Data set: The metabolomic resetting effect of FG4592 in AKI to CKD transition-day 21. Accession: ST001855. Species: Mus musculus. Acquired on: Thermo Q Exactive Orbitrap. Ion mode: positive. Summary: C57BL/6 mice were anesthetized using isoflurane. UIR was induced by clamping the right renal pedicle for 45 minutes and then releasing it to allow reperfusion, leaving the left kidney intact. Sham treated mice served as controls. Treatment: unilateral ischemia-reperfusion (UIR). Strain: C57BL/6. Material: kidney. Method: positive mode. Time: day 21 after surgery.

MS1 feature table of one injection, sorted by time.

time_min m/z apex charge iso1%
13.84 172.2 2.1e5 - -
13.86 460.3 3.3e6 1 28
13.86 224.0 2.9e6 - -
13.86 101.1 2.0e6 - -
13.86 432.2 1.8e6 1 19
13.86 114.1 1.0e6 - -
13.86 90.5 1.0e6 - -
13.86 119.1 8.7e5 - -
13.86 518.3 8.2e5 - -
13.86 281.1 4.7e5 - -
13.86 186.2 4.6e5 - -
13.86 374.4 4.4e5 - -
13.86 368.4 3.6e5 - -
13.86 510.4 2.7e5 - -
13.86 163.0 2.3e5 - -
13.86 165.1 2.1e5 - -
13.86 688.5 2.1e5 - -
13.89 118.1 3.0e6 1 17
13.89 314.3 1.7e6 - -
13.89 534.5 8.6e5 - -
13.89 226.0 7.2e5 - -
13.89 760.6 6.1e5 - -
13.89 440.4 5.5e5 - -
13.89 188.1 4.3e5 - -
13.89 500.3 4.2e5 - -
13.89 293.2 2.9e5 - -
13.89 314.3 2.6e5 - -
13.89 154.1 2.3e5 - -
13.89 368.4 2.2e5 - -
13.91 104.1 2.7e6 - -
13.91 385.3 6.6e5 - -
13.91 198.2 5.3e5 - -
13.91 244.2 3.4e5 - -
13.91 311.3 2.9e5 - -
13.91 746.6 2.6e5 - -
13.94 784.6 1.5e6 1 20
13.94 270.3 1.2e6 - -
13.94 156.0 1.2e6 - -
13.94 330.3 1.1e6 1 18
13.94 137.0 1.1e6 1 19
13.94 114.1 7.5e5 - -
13.94 144.1 6.9e5 - -
13.94 356.4 6.6e5 - -
13.94 140.1 4.5e5 - -
13.94 135.0 3.6e5 - -
13.94 130.2 3.2e5 - -
13.96 170.1 3.5e6 - -
13.96 758.6 3.2e6 1 44
13.96 145.0 3.1e6 - -
13.96 167.1 2.7e6 1 12
13.96 299.3 2.2e6 - -
13.96 756.6 2.0e6 1 47
13.96 524.3 1.9e6 - -
13.96 361.3 1.6e6 - -
13.96 281.2 1.2e6 - -
13.96 701.6 1.0e6 - -
13.96 744.6 8.0e5 - -
13.96 149.1 5.0e5 - -
13.96 130.1 4.9e5 - -
13.96 158.1 4.3e5 - -
13.96 199.2 3.9e5 - -
13.96 790.6 3.8e5 - -
13.96 297.2 3.7e5 - -
13.96 158.2 3.3e5 - -
13.96 774.6 3.0e5 1 49
13.96 770.6 2.8e5 - -
13.96 567.4 2.6e5 - -
13.96 903.6 2.4e5 - -
13.96 680.5 2.3e5 - -
13.96 122.1 2.3e5 - -
13.96 778.5 2.3e5 - -
13.96 263.2 2.2e5 - -
13.96 763.6 2.1e5 - -
13.99 175.1 4.0e6 1 4
13.99 813.7 3.9e6 1 52
13.99 199.2 3.7e6 - -
13.99 782.6 2.6e6 1 48
13.99 310.3 2.2e6 - -
13.99 742.5 1.5e6 - -
13.99 885.6 1.5e6 1 66
13.99 136.1 1.1e6 - -
13.99 787.7 1.1e6 1 60
13.99 158.1 9.6e5 - -
13.99 786.6 6.2e5 1 47
13.99 781.6 5.1e5 - -
13.99 708.5 5.0e5 1 43
13.99 801.7 4.9e5 - -
13.99 284.3 4.7e5 - -
13.99 789.6 4.1e5 - -
13.99 854.6 3.6e5 - -
13.99 374.3 3.5e5 - -
13.99 296.2 3.0e5 - -
13.99 800.6 2.9e5 - -
13.99 856.6 2.8e5 - -
13.99 106.0 2.8e5 - -
13.99 732.6 2.7e5 - -
13.99 748.6 2.6e5 - -
13.99 598.6 2.6e5 - -
13.99 685.4 2.5e5 - -
13.99 822.6 2.3e5 - -
